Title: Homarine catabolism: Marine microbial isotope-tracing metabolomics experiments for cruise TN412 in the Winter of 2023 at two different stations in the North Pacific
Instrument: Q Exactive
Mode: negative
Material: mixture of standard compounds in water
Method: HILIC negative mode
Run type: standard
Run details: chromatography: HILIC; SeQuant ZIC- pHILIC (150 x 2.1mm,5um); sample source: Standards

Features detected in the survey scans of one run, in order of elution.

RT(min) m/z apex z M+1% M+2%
10.57 166.062 1.2e5 - - -
10.57 96.008 1.1e5 - - -
10.57 117.045 1.1e5 - - -
10.57 140.046 1.1e5 - - -
10.57 174.078 1.1e5 - - -
10.57 138.030 1.1e5 - - -
10.57 158.072 1.0e5 - - -
10.57 113.035 1.0e5 - - -
10.57 139.050 1.0e5 - - -
10.57 164.046 1.0e5 - - -
10.57 151.062 1.0e5 - - -
10.57 169.051 8.8e4 - - -
10.57 196.062 8.6e4 - - -
10.57 76.003 8.4e4 - - -
10.57 127.050 8.3e4 - - -
10.57 93.045 7.8e4 - - -
10.57 179.057 7.5e4 - - -
10.57 151.050 7.1e4 - - -
10.57 112.039 7.0e4 - - -
10.57 223.074 6.8e4 - - -
10.57 154.061 6.5e4 - - -
10.57 135.019 5.9e4 - - -
10.57 188.094 5.8e4 - - -
10.57 243.100 5.7e4 - - -
10.58 90.009 4.4e5 - - -
10.58 107.024 4.1e5 - - -
10.58 125.035 2.2e5 - - -
10.58 198.078 2.2e5 - - -
10.58 148.961 1.6e5 - - -
10.58 162.078 1.4e5 - - -
10.58 185.083 1.4e5 - - -
10.58 174.067 1.2e5 - - -
10.58 123.019 1.1e5 - - -
10.58 142.040 1.0e5 - - -
10.58 79.029 1.0e5 - - -
10.58 203.093 9.8e4 - - -
10.58 94.040 9.3e4 - - -
10.58 148.062 9.2e4 - - -
10.58 199.062 8.6e4 - - -
10.58 176.082 8.4e4 - - -
10.58 84.044 7.4e4 - - -
10.58 147.030 7.3e4 - - -
10.58 115.014 7.1e4 - - -
10.60 61.001 2.1e5 - - -
10.60 61.027 8.3e4 - - -
10.61 61.005 6.8e4 - - -
10.65 144.056 3.0e5 - - -
10.65 89.013 2.0e5 - - -
10.65 213.089 1.2e5 - - -
10.65 133.059 1.1e5 - - -
10.65 155.036 9.7e4 - - -
10.65 200.057 7.6e4 - - -
10.65 121.059 7.2e4 - - -
10.65 199.073 6.7e4 - - -
10.66 164.082 9.1e4 - - -
10.66 159.030 6.7e4 - - -
10.66 119.035 5.8e4 - - -
10.71 77.005 9.8e4 - - -
10.71 147.056 6.1e4 - - -
10.72 147.067 4.4e5 - - -
10.72 189.078 2.3e5 - - -
10.72 134.071 2.0e5 - - -
10.72 114.019 1.7e5 - - -
10.72 133.040 1.7e5 - - -
10.72 119.024 1.5e5 - - -
10.72 119.060 1.4e5 - - -
10.72 152.046 1.3e5 - - -
10.72 150.030 1.2e5 - - -
10.72 94.004 9.9e4 - - -
10.72 137.046 8.6e4 - - -
10.72 191.057 8.2e4 - - -
10.72 143.035 6.9e4 - - -
10.72 110.024 6.2e4 - - -
10.72 85.040 5.8e4 - - -
10.72 180.077 5.6e4 - - -
10.74 121.051 5.6e5 - - -
10.74 149.027 2.7e5 - - -
10.74 202.073 1.6e5 - - -
10.74 104.024 1.4e5 - - -
10.74 158.046 1.0e5 - - -
10.74 201.078 9.9e4 - - -
10.74 115.029 8.8e4 - - -
10.74 158.035 6.9e4 - - -
10.74 93.028 5.8e4 - - -
10.83 61.017 1.0e5 - - -
10.83 107.037 5.6e4 - - -
10.84 221.051 1.2e5 - - -
10.86 244.067 9.8e4 - - -
10.86 61.036 6.3e4 - - -
10.86 217.048 5.7e4 - - -
10.89 142.050 4.2e5 1 9 -
10.90 200.041 1.5e5 - - -
10.90 88.039 1.3e5 - - -
10.90 258.032 9.0e4 - - -
10.92 116.071 1.9e5 - - -
10.92 115.075 1.7e5 - - -
10.92 279.095 8.7e4 - - -
10.92 61.004 5.9e4 - - -
10.93 130.040 3.7e5 - - -
10.95 92.024 6.0e5 - - -
10.95 136.051 4.2e5 - - -
10.95 82.029 3.9e5 - - -
10.95 107.024 2.3e5 - - -
10.95 65.997 1.9e5 - - -
10.95 138.066 1.6e5 - - -
10.95 61.017 1.4e5 - - -
10.95 104.024 8.1e4 - - -
10.95 98.035 7.4e4 - - -
10.95 152.046 6.8e4 - - -
10.95 127.050 5.6e4 - - -
10.96 68.013 4.3e5 - - -
10.96 61.027 6.5e4 - - -
11.03 61.036 6.5e4 - - -
11.04 384.021 8.1e4 - - -
11.09 61.017 2.8e5 - - -
11.09 138.030 6.1e4 - - -
11.10 61.001 3.9e5 - - -
11.12 131.035 6.0e5 - - -
11.12 171.067 5.9e5 - - -
11.12 148.051 5.7e5 - - -
11.12 134.035 5.6e5 - - -
11.12 118.040 5.6e5 - - -
11.12 157.051 5.5e5 - - -
11.12 163.062 5.3e5 - - -
11.12 66.009 5.1e5 - - -
11.12 147.067 4.6e5 - - -
11.12 122.035 4.1e5 - - -
11.12 159.067 4.0e5 - - -
11.12 90.009 3.5e5 - - -
11.12 175.062 3.4e5 - - -
11.12 173.083 3.3e5 - - -
11.12 112.985 3.1e5 - - -
11.12 200.094 2.8e5 - - -
11.12 135.067 2.8e5 - - -
11.12 172.062 2.6e5 - - -
11.12 108.019 2.5e5 - - -
11.12 189.078 2.1e5 - - -
11.12 144.056 2.1e5 - - -
11.12 149.046 2.0e5 - - -
11.12 108.056 1.8e5 - - -
11.12 198.078 1.8e5 - - -
11.12 80.916 1.7e5 - - -
11.12 202.073 1.7e5 - - -
11.12 119.024 1.7e5 - - -
11.12 177.078 1.6e5 - - -
11.12 161.046 1.5e5 - - -
11.12 174.078 1.5e5 - - -
11.12 78.918 1.4e5 - - -
11.12 84.019 1.3e5 - - -
11.12 201.078 1.3e5 - - -
11.12 135.055 1.2e5 - - -
11.12 184.062 1.2e5 - - -
11.12 185.083 1.1e5 - - -
11.12 174.067 1.1e5 - - -
11.12 134.071 1.1e5 - - -
11.12 164.082 1.0e5 - - -
11.12 158.072 9.3e4 - - -
11.12 196.062 8.1e4 - - -
11.12 204.089 7.8e4 - - -
11.12 148.062 7.4e4 - - -
11.12 61.027 7.2e4 - - -
11.12 158.046 7.0e4 - - -
11.12 188.094 6.5e4 - - -
11.15 61.017 2.1e5 - - -
11.16 61.001 1.8e5 - - -
11.23 105.045 2.4e5 - - -
11.23 156.000 7.2e4 - - -
11.24 76.987 1.3e5 - - -
11.24 172.976 9.1e4 - - -
11.29 132.983 5.8e5 - - -
11.29 86.024 2.3e5 - - -
11.29 160.051 1.3e5 - - -
11.29 187.062 1.3e5 - - -
11.29 133.040 1.3e5 - - -
11.29 111.019 1.3e5 - - -
11.29 146.035 1.1e5 - - -
11.29 119.060 1.1e5 - - -
11.29 139.050 7.8e4 - - -
11.29 164.082 6.8e4 - - -
11.29 256.947 6.4e4 - - -
11.30 105.045 6.0e5 - - -
11.30 136.051 5.9e5 - - -
11.30 66.009 5.8e5 - - -
11.30 148.051 5.7e5 1 9 -
11.30 82.029 5.4e5 - - -
11.30 131.035 5.4e5 - - -
11.30 122.035 4.9e5 - - -
11.30 130.040 4.8e5 - - -
11.30 134.035 4.8e5 - - -
11.30 81.045 4.7e5 - - -
11.30 118.040 4.6e5 - - -
11.30 163.062 4.5e5 - - -
11.30 171.067 4.2e5 - - -
11.30 157.051 4.0e5 - - -
11.30 110.035 4.0e5 - - -
11.30 133.051 4.0e5 - - -
11.30 123.055 3.9e5 - - -
11.30 159.067 3.9e5 - - -
11.30 150.066 3.8e5 - - -
11.30 95.024 3.4e5 - - -
11.30 111.055 3.2e5 - - -
11.30 162.067 3.2e5 - - -
11.30 147.067 3.1e5 - - -
11.30 175.062 3.1e5 - - -
11.30 107.024 3.0e5 - - -
11.30 124.051 2.9e5 - - -
11.30 90.009 2.9e5 - - -
11.30 108.019 2.8e5 - - -
11.30 65.997 2.7e5 - - -
11.30 138.066 2.6e5 - - -
11.30 121.040 2.4e5 - - -
11.30 93.008 2.4e5 - - -
11.30 186.078 2.3e5 - - -
11.30 189.078 2.3e5 - - -
11.30 97.040 2.2e5 - - -
11.30 149.046 2.2e5 - - -
11.30 116.024 2.0e5 - - -
11.30 96.056 1.9e5 - - -
11.30 146.071 1.9e5 - - -
11.30 67.029 1.9e5 - - -
11.30 173.083 1.9e5 - - -
11.30 69.008 1.9e5 - - -
11.30 177.078 1.8e5 - - -
11.30 172.062 1.8e5 - - -
11.30 144.056 1.7e5 - - -
11.30 161.046 1.7e5 - - -
11.30 134.071 1.6e5 - - -
11.30 108.056 1.6e5 - - -
11.30 198.078 1.6e5 - - -
11.30 104.024 1.5e5 - - -
11.30 135.067 1.4e5 - - -
11.30 173.046 1.3e5 - - -
11.30 84.019 1.3e5 - - -
11.30 89.013 1.3e5 - - -
11.30 137.035 1.2e5 - - -
11.30 135.055 1.2e5 - - -
11.30 190.073 1.2e5 - - -
11.30 202.073 1.2e5 - - -
11.30 125.035 1.2e5 - - -
11.30 183.067 1.2e5 - - -
11.30 165.077 1.2e5 - - -
11.30 216.089 1.1e5 - - -
11.30 160.062 1.1e5 - - -
11.30 119.024 1.1e5 - - -
11.30 164.046 1.1e5 - - -
11.30 161.083 1.1e5 - - -
11.30 79.029 1.0e5 - - -
11.30 201.078 1.0e5 - - -
11.30 184.062 1.0e5 - - -
11.30 140.046 9.8e4 - - -
11.30 117.019 9.7e4 - - -
11.30 152.046 9.4e4 - - -
11.30 94.029 9.2e4 - - -
11.30 158.046 9.0e4 - - -
11.30 185.083 8.9e4 - - -
11.30 162.078 8.6e4 - - -
11.30 150.030 8.6e4 - - -
11.30 113.035 8.3e4 - - -
11.30 148.062 8.3e4 - - -
11.30 174.078 8.2e4 - - -
11.30 142.040 8.2e4 - - -
11.30 204.089 8.0e4 - - -
11.30 191.093 8.0e4 - - -
11.30 225.089 7.9e4 - - -
11.30 166.062 7.8e4 - - -
11.30 156.056 7.8e4 - - -
11.30 127.050 7.3e4 - - -
11.30 158.072 7.3e4 - - -
11.30 176.082 7.1e4 - - -
11.30 117.045 6.9e4 - - -
11.30 199.073 6.9e4 - - -
11.30 196.063 6.8e4 - - -
11.30 199.062 6.8e4 - - -
11.30 188.057 6.8e4 - - -
11.30 93.045 6.7e4 - - -
11.30 188.094 5.9e4 - - -
11.30 169.051 5.7e4 - - -
11.32 96.008 7.1e4 - - -
11.35 134.960 1.0e5 - - -
11.35 123.019 7.1e4 - - -
11.37 61.017 4.0e5 - - -
11.38 80.964 5.3e5 - - -
11.38 61.036 5.9e4 - - -
11.40 154.947 5.6e4 - - -
11.44 177.078 1.4e5 - - -
11.44 239.988 6.1e4 - - -
11.46 136.051 5.1e5 - - -
11.46 82.029 4.8e5 - - -
11.46 66.009 4.0e5 - - -
11.46 95.024 3.7e5 - - -
11.46 150.066 3.6e5 - - -
11.46 107.024 3.0e5 - - -
11.46 110.035 2.8e5 - - -
11.46 147.067 2.7e5 - - -
11.46 65.997 2.6e5 - - -
11.46 61.002 2.5e5 - - -
11.46 67.029 1.5e5 - - -
11.46 172.062 1.4e5 - - -
11.46 163.987 1.3e5 - - -
11.46 161.046 1.2e5 - - -
11.46 104.024 9.6e4 - - -
11.46 165.078 8.6e4 - - -
11.46 166.061 8.5e4 - - -
11.46 221.978 8.3e4 - - -
11.46 210.078 8.3e4 - - -
11.46 98.035 8.1e4 - - -
11.46 127.050 7.7e4 - - -
11.46 151.051 7.6e4 - - -
11.46 139.050 7.5e4 - - -
11.46 181.997 7.5e4 - - -
11.46 152.970 7.3e4 - - -
11.46 204.089 6.8e4 - - -
11.46 162.078 6.7e4 - - -
11.46 228.089 6.3e4 - - -
11.46 191.093 6.2e4 - - -
11.46 125.006 5.6e4 - - -
11.49 194.906 9.9e4 - - -
11.51 297.979 6.3e4 - - -
11.52 76.969 4.1e5 - - -
11.55 257.034 1.2e5 - - -
11.57 61.017 3.1e5 - - -
11.58 91.029 4.9e5 - - -
11.61 156.000 6.6e4 - - -
11.63 125.017 4.2e5 - - -
11.63 121.051 3.8e5 - - -
11.63 131.035 3.1e5 - - -
11.63 118.040 2.7e5 - - -
11.63 157.051 2.3e5 - - -
11.63 98.006 2.1e5 - - -
11.63 162.067 1.6e5 - - -
11.63 172.062 1.4e5 - - -
11.63 173.046 7.4e4 - - -
11.63 61.027 6.7e4 - - -
11.63 203.093 6.4e4 - - -
11.64 228.081 1.1e5 - - -
11.68 79.956 2.4e5 - - -
11.69 61.017 1.5e5 - - -
11.69 157.061 8.8e4 - - -
11.71 280.929 2.3e5 - - -
11.71 171.932 2.1e5 - - -
11.71 138.952 2.0e5 - - -
11.72 140.958 1.6e5 - - -
11.74 61.002 1.3e5 - - -
11.81 158.030 7.3e4 - - -
11.83 118.050 1.4e5 - - -
11.83 61.002 1.4e5 - - -
11.88 196.054 7.3e4 - - -
11.95 206.952 2.0e5 - - -
11.95 293.045 8.2e4 - - -
11.97 117.091 7.9e4 - - -
11.98 61.001 2.8e5 - - -
11.98 111.055 1.5e5 - - -
11.98 173.046 8.9e4 - - -
11.98 183.067 5.6e4 - - -
12.03 119.060 6.0e4 - - -
12.04 65.013 5.8e5 - - -
12.04 68.013 5.1e5 - - -
12.04 82.040 3.8e5 - - -
12.04 107.043 2.4e5 - - -
12.04 65.997 1.9e5 - - -
12.04 138.066 1.5e5 - - -
12.04 67.029 1.1e5 - - -
12.04 114.019 1.0e5 - - -
12.04 134.071 8.8e4 - - -
12.04 135.055 8.3e4 - - -
12.04 79.029 7.2e4 - - -
12.04 161.083 6.2e4 - - -
12.04 152.046 6.1e4 - - -
12.06 125.035 9.0e4 - - -
12.08 226.054 1.1e5 - - -
12.08 208.950 6.0e4 - - -
12.09 69.008 1.3e5 - - -
12.09 191.975 1.2e5 - - -
12.09 94.029 7.6e4 - - -
12.09 84.019 6.7e4 - - -
12.09 156.000 6.4e4 - - -
12.09 138.030 6.0e4 - - -
12.09 158.072 5.9e4 - - -
12.12 90.009 1.8e5 - - -
12.14 145.051 3.9e5 - - -
12.14 105.045 3.6e5 - - -
12.14 82.029 3.4e5 - - -
12.14 66.009 2.3e5 - - -
12.14 150.066 2.2e5 - - -
12.14 95.024 1.8e5 - - -
12.14 162.066 1.6e5 - - -
12.14 93.008 1.3e5 - - -
12.14 96.056 1.1e5 - - -
12.14 173.083 9.7e4 - - -
12.14 116.024 9.4e4 - - -
12.14 187.062 8.8e4 - - -
12.14 198.078 8.6e4 - - -
12.14 108.056 8.5e4 - - -
12.14 137.035 8.4e4 - - -
12.14 201.078 6.8e4 - - -
12.14 184.062 6.6e4 - - -
12.14 61.036 6.3e4 - - -
12.15 148.051 3.4e5 - - -
12.15 120.056 3.3e5 - - -
12.15 121.051 3.2e5 - - -
